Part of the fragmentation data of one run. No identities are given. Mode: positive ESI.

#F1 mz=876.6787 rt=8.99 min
167.106 | 15
181.158 | 37
205.199 | 17
247.238 | 15
251.203 | 95
269.211 | 100
282.280 | 48
283.273 | 23
287.221 | 20
386.339 | 14
399.314 | 14
537.399 | 54
537.439 | 16
555.436 | 38
595.465 | 17
805.604 | 46
823.640 | 73
841.584 | 34
841.633 | 80
859.592 | 20
859.630 | 57
859.659 | 31

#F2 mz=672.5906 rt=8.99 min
91.056 | 7
117.068 | 8
117.078 | 4
131.087 | 12
133.070 | 6
141.066 | 10
149.020 | 12
169.099 | 4
181.091 | 14
265.249 | 6
271.203 | 6
282.282 | 21
345.186 | 4
355.272 | 4
355.300 | 100
373.306 | 7
391.207 | 4
391.320 | 19
627.470 | 5
637.422 | 7
637.478 | 14
654.449 | 6

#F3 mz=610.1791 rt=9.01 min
73.048 | 12
81.071 | 14
93.069 | 6
98.985 | 14
135.117 | 10
213.152 | 12
221.088 | 30
267.005 | 33
270.283 | 7
281.043 | 7
281.057 | 19
296.265 | 30
326.972 | 11
334.241 | 17
355.075 | 100
371.088 | 12
400.991 | 41
557.467 | 10
575.421 | 25
575.447 | 27
592.488 | 7
593.451 | 15

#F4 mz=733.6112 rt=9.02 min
81.068 | 5
91.054 | 8
133.104 | 9
149.131 | 22
319.273 | 14
367.271 | 20
425.345 | 5
625.543 | 20
625.563 | 7
643.554 | 100

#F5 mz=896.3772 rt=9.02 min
571.210 | 25
571.242 | 3
573.230 | 9
587.190 | 5
589.222 | 25
733.511 | 11
807.620 | 1
825.301 | 3
825.318 | 1
843.313 | 13
843.345 | 12
843.375 | 4
861.337 | 100
861.580 | 4
862.368 | 4
879.329 | 6
879.367 | 1
879.615 | 5

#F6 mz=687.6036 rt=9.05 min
105.069 | 4
105.073 | 6
187.150 | 3
270.270 | 7
270.289 | 14
285.175 | 6
330.273 | 6
331.282 | 9
355.287 | 5
370.314 | 28
384.325 | 28
387.341 | 33
401.352 | 8
405.366 | 4
411.226 | 5
551.296 | 4
634.518 | 6
651.581 | 100
669.580 | 16
669.637 | 3
671.347 | 10
687.598 | 28

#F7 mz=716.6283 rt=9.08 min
105.073 | 2
145.101 | 1
219.171 | 1
272.198 | 1
297.232 | 2
335.258 | 2
355.297 | 2
365.291 | 1
382.309 | 16
384.327 | 23
399.331 | 13
399.353 | 4
401.354 | 19
438.508 | 2
663.576 | 100
663.633 | 7
681.425 | 1
681.562 | 7
681.598 | 27
699.607 | 32

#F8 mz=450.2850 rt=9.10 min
60.083 | 9
81.068 | 1
93.068 | 9
95.084 | 2
105.069 | 23
107.051 | 19
117.072 | 5
117.098 | 5
121.064 | 17
133.065 | 100
135.075 | 4
135.082 | 11
145.069 | 13
147.081 | 52
150.133 | 4
165.097 | 6
181.084 | 39
223.132 | 2
315.189 | 11
349.175 | 17
373.194 | 9
391.215 | 24

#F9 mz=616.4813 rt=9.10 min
67.058 | 10
81.071 | 19
89.058 | 23
93.067 | 8
109.103 | 26
123.116 | 5
133.101 | 29
147.120 | 15
167.110 | 11
173.090 | 5
177.114 | 17
243.167 | 6
283.284 | 10
292.273 | 14
335.123 | 53
335.131 | 15
439.288 | 9
581.409 | 100
581.439 | 40
581.467 | 90
598.492 | 30

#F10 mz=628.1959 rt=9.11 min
73.048 | 11
147.067 | 3
149.046 | 5
207.032 | 11
221.094 | 3
223.063 | 32
266.999 | 30
281.053 | 33
297.083 | 7
324.989 | 3
339.038 | 3
341.016 | 27
355.069 | 100
371.100 | 63
407.372 | 2
413.364 | 2
429.088 | 14
445.117 | 17
592.417 | 2
593.167 | 3
593.453 | 1
610.439 | 2

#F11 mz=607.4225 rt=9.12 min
89.040 | 2
95.088 | 1
117.034 | 4
145.027 | 21
177.055 | 100
221.194 | 3
251.095 | 3
334.233 | 2
334.246 | 8
352.252 | 17
409.350 | 4
410.343 | 2
428.367 | 2
445.360 | 2
554.395 | 4
554.423 | 8
572.425 | 22
572.445 | 18
589.410 | 77
589.452 | 9
590.382 | 6
590.431 | 12

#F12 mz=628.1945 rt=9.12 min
73.049 | 9
147.065 | 3
149.043 | 2
207.032 | 10
217.194 | 2
221.090 | 1
223.063 | 25
265.022 | 3
266.998 | 30
281.053 | 25
297.086 | 9
341.019 | 20
355.071 | 100
356.076 | 1
371.103 | 70
429.089 | 17
445.117 | 16
575.430 | 1
575.483 | 2
577.126 | 3
610.415 | 2

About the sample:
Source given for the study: unidentified soil organisms
Mass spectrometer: TripleTOF 5600
Sample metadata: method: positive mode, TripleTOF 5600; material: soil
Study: Nitrogen deposition soil samples
Keywords: untargeted soil metabolomics
